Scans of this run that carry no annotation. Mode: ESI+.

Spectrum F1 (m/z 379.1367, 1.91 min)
	105.028   10
	201.121   8
	204.086   13
	216.088   61
	217.093   14
	218.105   9
	220.130   8
	230.102   19
	240.087   16
	246.102   22
	260.139   13
	279.133   11
	286.092   46
	379.139   100

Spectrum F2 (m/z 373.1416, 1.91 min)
	116.068   8
	130.089   8
	201.127   9
	203.011   8
	208.973   8
	212.922   8
	243.083   9
	262.998   8
	291.099   8
	340.086   9
	349.226   8
	351.945   9
	360.102   11
	373.144   100

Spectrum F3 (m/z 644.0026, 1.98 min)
	259.175   80
	274.073   90
	332.205   85
	420.140   73
	452.115   75
	455.002   78
	474.175   75
	482.765   85
	522.907   70
	542.984   85
	566.747   100
	573.091   80
	640.369   73
	640.937   75

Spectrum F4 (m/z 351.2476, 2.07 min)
	84.044   4
	121.066   5
	128.109   9
	149.062   9
	206.120   100
	207.123   10
	333.213   5
	351.248   46

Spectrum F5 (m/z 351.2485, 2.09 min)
	107.048   8
	117.071   8
	121.066   10
	128.105   10
	132.101   10
	171.110   8
	173.130   8
	185.098   7
	198.148   7
	206.119   100
	207.119   34
	263.141   6
	268.895   9
	277.190   9

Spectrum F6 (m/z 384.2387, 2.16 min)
	86.096   100
	127.050   13
	129.105   14
	157.139   14
	173.128   14
	185.131   55
	201.126   20
	244.163   40
	320.073   12
	341.218   25
	375.865   17
	381.713   14
	382.246   19
	384.235   82

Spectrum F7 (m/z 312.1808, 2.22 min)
	95.086   5
	116.031   5
	120.081   100
	136.077   7
	148.077   6
	149.057   14
	175.120   11
	176.108   7
	187.149   6
	210.111   6
	221.124   9
	249.126   11
	271.028   7
	312.182   9

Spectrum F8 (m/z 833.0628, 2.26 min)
	293.015   100
	294.017   11
	295.012   9
	311.023   8
	563.038   17

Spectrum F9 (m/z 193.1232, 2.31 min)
	105.067   24
	120.080   36
	125.080   19
	127.042   9
	129.015   11
	131.088   14
	133.101   100
	134.101   11
	135.046   21
	140.986   13
	146.058   16
	170.995   10
	183.087   11
	188.058   10

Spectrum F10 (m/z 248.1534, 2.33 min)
	112.107   15
	119.051   21
	120.057   28
	129.139   13
	155.118   44
	175.095   11
	177.020   12
	188.110   11
	225.092   72
	226.062   28
	226.095   46
	229.203   68
	230.201   11
	248.151   100

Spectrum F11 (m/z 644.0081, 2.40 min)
	128.118   14
	219.108   11
	237.055   13
	261.048   10
	332.034   11
	332.149   10
	420.122   13
	445.714   11
	515.737   11
	577.802   13
	601.656   11
	641.357   15
	641.404   11
	644.012   100

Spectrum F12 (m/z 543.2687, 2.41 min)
	140.072   11
	147.095   11
	162.081   10
	215.125   10
	220.116   10
	229.152   13
	279.137   100
	342.979   11
	356.883   10
	359.167   10
	428.840   10
	481.496   10
	518.242   10
	540.225   11

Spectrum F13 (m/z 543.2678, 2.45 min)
	195.071   11
	196.097   11
	254.025   10
	256.091   10
	267.116   11
	279.103   18
	279.135   100
	280.137   29
	329.144   12
	405.189   10
	455.165   11
	472.940   9
	494.125   10
	512.201   12

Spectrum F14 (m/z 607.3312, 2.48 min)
	99.046   18
	118.091   14
	173.130   73
	201.123   45
	215.143   18
	233.155   20
	258.111   15
	279.141   21
	288.150   20
	430.984   20
	589.300   15
	589.331   14
	590.331   14
	607.333   100

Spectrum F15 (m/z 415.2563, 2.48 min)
	86.096   13
	87.104   13
	116.073   14
	173.129   23
	215.141   100
	216.142   18
	217.152   13
	220.144   11
	224.101   11
	326.242   9
	331.952   11
	332.694   10
	391.002   10
	396.175   11

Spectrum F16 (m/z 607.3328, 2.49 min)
	86.095   11
	118.083   13
	167.874   11
	173.130   26
	201.123   15
	258.109   15
	279.132   11
	339.162   18
	375.205   12
	458.213   15
	476.235   11
	589.316   21
	604.342   12
	607.333   100

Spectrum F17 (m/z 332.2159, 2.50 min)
	86.096   24
	110.073   13
	125.093   10
	129.137   9
	144.103   9
	164.108   9
	171.103   33
	173.128   100
	174.136   11
	184.148   9
	189.115   9
	201.123   61
	245.178   13
	314.231   10

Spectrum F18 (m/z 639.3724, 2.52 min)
	151.034   10
	185.128   14
	211.145   10
	213.125   100
	214.128   18
	314.173   39
	358.107   10
	358.990   10
	412.258   11
	427.263   21
	444.352   10
	503.214   12
	591.133   10
	639.372   29

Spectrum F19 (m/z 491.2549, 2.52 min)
	129.135   50
	173.133   52
	215.141   100
	243.134   43
	249.125   81
	250.132   33
	251.067   38
	260.043   33
	279.130   28
	326.170   28
	326.931   34
	342.202   43
	450.060   28
	491.250   51

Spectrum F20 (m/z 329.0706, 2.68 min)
	86.094   16
	91.060   10
	110.074   12
	186.030   11
	229.037   25
	239.055   11
	255.041   16
	257.099   12
	259.089   11
	268.971   11
	269.075   11
	286.942   12
	288.965   11
	329.068   100

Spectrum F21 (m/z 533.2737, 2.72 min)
	120.081   42
	144.077   13
	172.073   17
	199.180   11
	215.119   20
	215.142   100
	275.012   16
	279.141   21
	319.145   55
	320.133   15
	420.728   15
	501.498   10
	522.772   13
	533.271   21

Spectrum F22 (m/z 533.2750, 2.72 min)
	120.080   17
	127.055   5
	172.073   19
	201.070   4
	215.139   100
	216.140   7
	319.142   41
	357.156   5
	362.206   7
	494.708   5
	511.130   5
	522.816   5
	531.272   6
	533.268   17

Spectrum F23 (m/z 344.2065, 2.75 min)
	85.028   8
	86.095   10
	129.103   9
	144.099   12
	155.105   9
	165.088   7
	185.166   56
	186.166   8
	213.160   34
	214.163   8
	231.171   10
	239.130   11
	326.235   6
	344.208   100

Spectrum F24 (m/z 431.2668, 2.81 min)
	86.096   6
	132.103   4
	166.088   5
	168.101   6
	173.090   4
	180.104   5
	195.115   5
	207.116   5
	248.159   4
	306.188   5
	307.150   5
	307.191   39
	308.194   7
	431.265   100

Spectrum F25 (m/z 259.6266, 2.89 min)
	126.091   11
	130.066   10
	136.076   12
	146.030   9
	160.042   8
	164.069   31
	175.093   31
	186.106   19
	188.080   10
	197.033   13
	197.086   100
	198.094   16
	228.051   9
	230.078   10

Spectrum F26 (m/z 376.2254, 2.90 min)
	86.103   8
	120.084   20
	132.097   8
	217.135   19
	219.156   14
	229.129   13
	229.155   38
	247.120   9
	247.146   12
	257.078   7
	263.139   33
	329.147   9
	335.117   8
	376.224   100

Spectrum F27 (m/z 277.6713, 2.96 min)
	120.080   9
	124.075   9
	126.091   21
	131.073   7
	177.102   7
	182.088   9
	193.096   8
	195.111   11
	207.026   8
	207.120   9
	215.130   100
	230.006   7
	254.995   13
	269.124   9

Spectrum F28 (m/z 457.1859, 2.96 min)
	136.076   11
	144.085   11
	164.072   29
	174.065   13
	180.102   19
	200.083   10
	228.079   11
	303.171   10
	314.093   12
	332.097   100
	333.103   48
	399.086   9
	437.215   9
	455.224   9

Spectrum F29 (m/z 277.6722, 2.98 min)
	116.066   6
	126.090   23
	150.050   7
	152.072   8
	166.090   8
	168.100   8
	193.094   6
	205.098   10
	207.114   13
	215.023   8
	215.091   10
	215.130   100
	216.136   19
	243.011   7

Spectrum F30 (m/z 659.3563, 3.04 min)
	115.087   14
	120.081   13
	194.996   11
	226.161   28
	228.102   15
	229.159   38
	258.151   12
	313.187   16
	446.473   14
	507.706   12
	510.091   14
	519.308   14
	651.401   11
	659.359   100

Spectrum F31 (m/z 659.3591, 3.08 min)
	129.101   13
	157.066   12
	175.076   9
	226.154   8
	228.101   16
	229.158   28
	230.168   8
	231.170   9
	246.111   9
	333.139   12
	376.222   15
	586.689   8
	618.276   7
	659.359   100

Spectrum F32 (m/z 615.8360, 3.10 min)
	120.082   11
	129.103   24
	131.083   23
	159.076   19
	201.128   14
	204.974   14
	229.157   40
	243.939   14
	246.930   23
	388.083   13
	402.913   11
	493.295   18
	613.002   14
	615.843   100

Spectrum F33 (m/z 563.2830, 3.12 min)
	130.064   22
	159.093   41
	160.094   23
	197.167   12
	201.086   13
	211.088   16
	241.164   13
	246.124   12
	333.165   13
	432.186   28
	433.189   14
	453.009   13
	480.293   14
	563.279   100

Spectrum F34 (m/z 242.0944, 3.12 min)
	126.080   6
	126.978   8
	134.073   6
	137.061   34
	179.004   12
	179.040   7
	192.065   6
	197.014   13
	203.025   7
	211.070   11
	215.026   8
	229.078   18
	231.073   6
	242.094   100

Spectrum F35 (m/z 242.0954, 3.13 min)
	96.088   8
	108.045   8
	114.094   9
	122.035   11
	157.048   8
	160.990   8
	179.004   13
	195.117   8
	197.043   13
	205.038   9
	215.022   9
	232.086   16
	235.094   11
	242.094   100

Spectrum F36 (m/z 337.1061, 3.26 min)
	120.083   4
	124.078   5
	136.078   5
	210.083   4
	229.132   6
	257.130   22
	258.139   5
	273.029   4
	303.134   22
	304.132   5
	315.160   4
	321.127   6
	335.163   5
	337.104   100

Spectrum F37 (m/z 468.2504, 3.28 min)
	106.053   7
	180.106   11
	216.116   8
	226.147   7
	237.131   9
	271.141   9
	285.161   18
	321.164   9
	343.169   22
	344.176   73
	345.182   31
	405.479   9
	448.475   8
	468.251   100

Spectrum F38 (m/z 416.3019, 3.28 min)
	86.094   16
	136.050   9
	147.125   9
	164.052   10
	168.115   9
	191.195   9
	199.112   10
	220.090   10
	241.020   10
	267.129   10
	321.223   16
	322.078   11
	414.288   11
	416.300   100

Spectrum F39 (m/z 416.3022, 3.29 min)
	85.028   9
	124.076   16
	135.119   8
	198.016   6
	219.177   8
	230.992   9
	232.103   6
	259.098   6
	359.096   10
	367.110   7
	376.174   8
	385.027   8
	414.218   7
	416.303   100

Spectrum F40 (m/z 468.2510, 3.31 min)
	180.105   4
	211.131   4
	269.129   7
	270.137   5
	271.142   4
	283.137   4
	285.162   21
	343.166   17
	344.173   64
	345.178   18
	412.290   7
	413.290   4
	430.292   4
	468.249   100

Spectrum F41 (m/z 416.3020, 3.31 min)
	86.084   4
	89.106   4
	123.118   7
	124.077   5
	191.014   4
	193.157   6
	219.175   8
	236.063   4
	264.062   6
	295.093   4
	375.863   4
	395.104   5
	414.230   10
	416.303   100

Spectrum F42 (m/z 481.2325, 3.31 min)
	107.050   5
	120.081   9
	256.063   12
	292.039   5
	327.154   5
	345.120   6
	351.069   5
	351.156   5
	360.155   5
	434.917   6
	461.367   8
	479.260   5
	479.393   20
	481.228   100

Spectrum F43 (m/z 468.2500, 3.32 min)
	197.107   5
	211.126   7
	212.129   6
	225.139   6
	271.147   9
	283.145   5
	285.161   42
	286.141   4
	343.169   17
	344.116   6
	344.176   100
	345.178   26
	346.184   5
	468.250   82

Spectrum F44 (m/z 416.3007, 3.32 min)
	85.027   7
	99.986   6
	108.045   6
	123.116   9
	145.105   8
	165.128   6
	177.113   7
	194.072   7
	203.029   7
	235.046   7
	241.070   7
	375.133   8
	414.747   7
	416.302   100

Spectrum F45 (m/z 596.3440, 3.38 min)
	195.115   13
	247.146   12
	306.184   34
	307.191   17
	331.163   13
	343.179   14
	413.245   12
	434.108   12
	471.271   14
	472.270   20
	515.413   17
	593.323   12
	594.326   23
	596.345   100

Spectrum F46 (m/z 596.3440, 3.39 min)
	221.130   4
	248.155   4
	257.123   4
	294.191   4
	306.179   8
	307.185   8
	331.163   9
	337.106   4
	343.171   5
	471.262   11
	472.282   5
	473.726   3
	594.333   7
	596.346   100

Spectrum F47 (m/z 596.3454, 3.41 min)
	180.100   7
	195.113   8
	199.126   3
	283.241   3
	306.184   11
	333.180   4
	343.174   4
	399.228   3
	471.264   16
	472.267   4
	473.270   3
	499.291   3
	594.324   6
	596.346   100

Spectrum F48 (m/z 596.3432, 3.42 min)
	112.076   3
	140.067   3
	166.094   3
	180.101   5
	195.112   6
	306.184   9
	331.164   4
	343.160   3
	344.181   3
	346.180   4
	454.258   3
	471.258   15
	472.259   4
	596.345   100

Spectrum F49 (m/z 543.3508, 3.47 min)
	148.081   8
	262.100   8
	279.135   9
	336.075   7
	401.202   7
	427.372   19
	428.352   25
	445.380   100
	446.388   36
	447.393   16
	462.363   9
	484.719   8
	486.107   9
	541.303   7

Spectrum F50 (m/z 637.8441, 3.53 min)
	101.071   8
	174.128   8
	185.166   16
	198.127   9
	226.119   9
	229.156   100
	230.159   11
	355.159   11
	502.225   8
	545.300   15
	546.314   10
	583.308   28
	584.306   12
	621.302   9

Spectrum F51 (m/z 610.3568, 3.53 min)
	126.093   13
	195.119   11
	209.135   10
	343.158   9
	344.166   11
	431.849   9
	465.227   9
	485.275   19
	486.293   13
	527.631   10
	590.315   10
	607.282   14
	607.330   10
	610.362   100

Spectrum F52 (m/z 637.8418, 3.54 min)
	115.089   11
	120.080   18
	229.157   100
	327.381   11
	338.136   11
	345.150   24
	346.151   9
	355.174   16
	462.219   12
	545.330   26
	583.306   21
	583.343   12
	584.305   17
	637.847   10

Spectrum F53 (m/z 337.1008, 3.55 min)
	102.038   41
	124.079   41
	125.083   100
	126.089   37
	132.073   38
	197.090   44
	198.109   39
	218.147   33
	230.076   34
	250.976   52
	297.140   43
	324.143   59
	324.707   38
	335.215   34

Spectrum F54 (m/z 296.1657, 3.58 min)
	81.059   13
	96.081   11
	124.078   34
	125.084   74
	126.085   16
	136.073   9
	196.077   9
	211.120   33
	224.133   14
	270.134   18
	277.214   12
	283.141   9
	285.151   12
	296.163   100

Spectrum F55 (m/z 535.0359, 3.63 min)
	188.076   13
	201.963   9
	293.962   6
	302.990   51
	303.993   9
	319.992   6
	347.968   8
	348.977   25
	349.976   5
	411.224   5
	483.266   11
	511.257   7
	533.036   8
	535.035   100

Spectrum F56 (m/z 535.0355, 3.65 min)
	183.952   12
	188.074   29
	201.960   6
	302.990   47
	304.986   7
	348.977   24
	411.224   6
	429.235   13
	447.244   7
	465.250   14
	483.264   9
	511.256   21
	533.040   7
	535.036   100

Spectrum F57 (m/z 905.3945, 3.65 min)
	355.263   6
	411.225   5
	429.240   7
	465.236   5
	483.272   6
	544.242   4
	611.237   5
	636.275   4
	640.236   5
	855.527   14
	856.529   8
	858.534   5
	871.531   4
	905.400   100

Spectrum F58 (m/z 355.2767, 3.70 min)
	106.879   63
	124.076   87
	126.095   80
	131.088   67
	167.112   67
	172.957   83
	186.022   85
	201.155   65
	208.998   70
	213.166   100
	247.047   65
	251.195   65
	291.214   98
	328.981   70

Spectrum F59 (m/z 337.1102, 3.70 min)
	110.074   4
	124.077   9
	125.086   7
	126.092   8
	146.978   3
	180.107   4
	212.134   3
	259.940   3
	289.128   3
	324.145   31
	325.147   5
	335.128   4
	335.179   6
	337.106   100

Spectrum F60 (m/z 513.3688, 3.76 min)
	202.119   5
	206.195   5
	209.165   5
	235.103   5
	247.999   5
	266.195   9
	289.069   5
	354.139   5
	376.460   5
	413.243   5
	457.312   5
	474.170   5
	507.251   9
	513.373   100

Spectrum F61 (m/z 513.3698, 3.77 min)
	99.044   4
	107.084   4
	163.114   4
	171.119   5
	206.086   4
	211.159   5
	262.206   5
	266.191   9
	381.295   4
	453.839   4
	456.314   4
	461.793   5
	510.256   4
	513.371   100

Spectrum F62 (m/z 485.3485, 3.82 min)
	166.087   32
	180.100   19
	185.135   21
	194.083   18
	255.208   25
	271.150   22
	303.186   20
	311.198   18
	331.162   26
	358.156   20
	359.159   100
	360.163   23
	413.308   20
	436.167   18

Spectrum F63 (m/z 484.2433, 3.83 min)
	110.069   9
	152.073   9
	178.086   9
	235.158   8
	271.149   15
	291.167   8
	299.138   14
	303.171   8
	331.164   25
	332.175   12
	359.160   100
	360.165   28
	413.314   8
	484.249   16

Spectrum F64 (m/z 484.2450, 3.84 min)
	152.071   18
	153.077   11
	180.103   8
	271.146   10
	281.079   10
	291.166   8
	303.180   9
	323.130   10
	331.170   21
	358.156   20
	359.159   100
	360.163   35
	482.227   21
	484.247   25

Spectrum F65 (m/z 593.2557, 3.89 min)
	343.167   100
	344.170   25
	413.236   5
	466.230   4
	511.204   6
	529.215   5
	591.319   58

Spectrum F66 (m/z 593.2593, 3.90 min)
	343.167   100
	344.170   23
	413.238   5
	467.244   6
	511.203   5
	591.319   58

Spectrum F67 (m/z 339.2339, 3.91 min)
	95.083   6
	143.085   8
	159.980   6
	166.094   5
	171.115   7
	220.879   5
	231.130   5
	254.134   5
	257.147   7
	299.152   5
	321.221   10
	337.029   6
	337.106   100
	337.191   6

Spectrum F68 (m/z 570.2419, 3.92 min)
	130.090   98
	142.025   79
	157.050   79
	189.157   79
	280.134   64
	302.077   66
	304.170   100
	339.125   96
	355.271   83
	391.297   79
	413.237   66
	492.834   72
	554.310   79
	560.839   66

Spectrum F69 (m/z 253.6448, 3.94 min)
	105.069   11
	131.082   11
	144.100   10
	155.059   17
	157.100   12
	159.119   13
	175.030   16
	185.137   11
	215.121   32
	224.127   100
	233.132   66
	240.065   10
	242.138   66
	251.144   16

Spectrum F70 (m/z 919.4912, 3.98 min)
	142.938   11
	355.268   10
	357.277   18
	411.226   34
	429.236   19
	447.244   17
	465.257   17
	527.196   9
	545.205   38
	546.212   13
	561.211   9
	563.219   100
	564.222   21
	919.500   34

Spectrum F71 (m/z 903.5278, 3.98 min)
	355.264   8
	357.282   10
	373.281   8
	374.281   6
	379.261   8
	397.276   8
	426.336   5
	429.267   13
	431.280   100
	432.279   20
	449.285   15
	491.340   5
	529.243   7
	903.528   9

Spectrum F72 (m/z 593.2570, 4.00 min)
	343.167   100
	344.170   25
	395.227   9
	413.238   27
	431.247   15
	432.253   7
	466.235   8
	467.244   8
	493.192   13
	511.203   27
	512.206   8
	529.215   37
	530.220   11
	591.319   55

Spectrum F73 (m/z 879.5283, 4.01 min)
	353.254   18
	355.264   100
	356.267   14
	357.282   17
	371.263   30
	373.275   58
	374.278   15
	387.254   12
	389.270   31
	390.278   16
	391.281   17
	405.261   19
	407.282   40
	408.287   13

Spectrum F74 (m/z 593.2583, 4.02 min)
	343.166   100
	344.169   20
	395.228   11
	413.237   25
	414.237   7
	431.249   14
	467.239   7
	493.194   14
	511.205   29
	512.211   9
	529.216   35
	530.219   8
	547.229   6
	591.320   55

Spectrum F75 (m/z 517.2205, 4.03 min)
	107.086   9
	142.940   100
	144.102   6
	144.942   17
	157.105   6
	213.762   7
	259.121   7
	285.344   9
	291.692   10
	357.280   7
	383.335   6
	515.204   7
	515.388   7
	517.222   42

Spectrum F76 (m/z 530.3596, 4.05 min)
	113.123   12
	156.079   35
	214.128   11
	357.291   20
	411.224   24
	413.231   11
	479.287   12
	483.269   14
	494.374   12
	501.531   12
	511.250   15
	512.347   30
	513.357   16
	530.367   100

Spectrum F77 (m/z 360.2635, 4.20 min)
	133.101   12
	135.120   7
	159.119   9
	171.118   13
	187.147   8
	213.129   7
	213.167   7
	231.142   7
	239.179   8
	281.226   12
	323.254   6
	341.250   100
	342.248   31
	360.265   8

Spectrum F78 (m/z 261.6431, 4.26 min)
	107.085   8
	121.103   8
	128.063   8
	169.071   10
	185.134   8
	205.115   11
	214.111   22
	217.078   9
	218.062   12
	223.113   32
	232.123   61
	241.132   100
	250.133   53
	259.142   9

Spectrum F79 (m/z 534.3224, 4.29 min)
	143.117   18
	173.133   14
	213.165   16
	399.329   46
	400.337   12
	415.334   14
	417.335   24
	463.223   14
	473.293   15
	479.281   58
	480.289   13
	497.296   51
	531.369   19
	534.323   100

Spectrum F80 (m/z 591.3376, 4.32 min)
	180.102   17
	299.137   6
	301.159   23
	302.158   6
	303.169   13
	304.172   8
	343.166   100
	344.170   25
	348.206   5
	464.214   8
	465.222   7
	466.235   9
	467.240   9
	589.297   17

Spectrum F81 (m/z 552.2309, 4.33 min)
	130.050   7
	395.232   22
	411.229   7
	413.235   31
	414.243   12
	431.246   19
	432.260   7
	449.262   8
	493.188   27
	511.207   31
	512.206   9
	529.216   100
	530.220   32
	531.227   11

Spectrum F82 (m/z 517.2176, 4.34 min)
	119.085   9
	142.940   85
	160.950   11
	161.133   9
	162.113   100
	163.116   25
	168.095   10
	195.148   11
	399.325   14
	400.329   10
	454.357   12
	455.044   10
	515.224   10
	517.221   90

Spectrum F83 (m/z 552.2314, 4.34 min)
	395.225   14
	413.239   27
	414.244   9
	431.246   10
	493.198   13
	494.199   5
	511.205   21
	512.210   7
	529.216   100
	530.219   19
	531.215   9
	552.230   6

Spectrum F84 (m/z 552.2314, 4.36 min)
	395.227   15
	413.240   44
	414.242   9
	431.250   19
	432.257   7
	449.264   8
	493.194   16
	511.208   28
	512.206   9
	529.215   100
	530.217   27
	531.213   8
	547.229   6
	552.237   6

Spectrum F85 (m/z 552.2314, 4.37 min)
	395.227   12
	413.237   35
	414.237   8
	431.248   11
	493.197   16
	494.201   6
	511.205   24
	512.201   6
	513.209   4
	529.216   100
	530.219   25
	531.220   10
	532.374   4
	550.393   4

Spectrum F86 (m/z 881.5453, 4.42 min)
	159.117   7
	193.123   7
	199.151   8
	319.238   6
	337.253   13
	355.265   100
	356.269   16
	357.271   9
	373.274   95
	374.279   25
	375.281   8
	391.283   12
	409.298   62
	410.298   21

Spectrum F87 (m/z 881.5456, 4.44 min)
	337.252   11
	349.293   12
	355.266   84
	356.271   24
	367.299   16
	373.275   84
	374.277   24
	385.312   100
	386.316   32
	391.283   12
	403.322   44
	409.294   67
	411.253   16
	877.673   17

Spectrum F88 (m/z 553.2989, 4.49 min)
	85.028   10
	251.096   10
	395.227   25
	413.235   85
	414.235   21
	431.249   34
	493.196   35
	494.208   12
	511.206   49
	512.211   15
	529.214   100
	530.217   29
	531.217   29
	553.297   54

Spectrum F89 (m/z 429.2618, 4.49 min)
	76.040   2
	86.096   3
	145.104   3
	161.094   2
	161.132   2
	166.090   2
	187.154   2
	193.117   2
	211.143   2
	411.230   2
	418.803   2
	426.757   3
	427.216   2
	429.263   100

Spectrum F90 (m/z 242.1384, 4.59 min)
	107.086   20
	157.071   18
	160.066   14
	186.092   10
	188.073   11
	190.024   14
	197.036   10
	202.015   11
	223.753   13
	224.041   10
	224.122   52
	230.102   13
	233.130   72
	242.138   100

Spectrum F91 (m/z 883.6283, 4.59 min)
	355.260   8
	373.279   8
	382.323   5
	431.277   23
	475.342   100
	476.345   29
	477.348   5
	883.632   15

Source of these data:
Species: Homo sapiens
Acquired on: impact
Clinical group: healthy
Time: day 18
Method: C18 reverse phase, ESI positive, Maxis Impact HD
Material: feces
Extract: ethanol-water (9:1)
Data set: Malawi Legume Study
MassIVE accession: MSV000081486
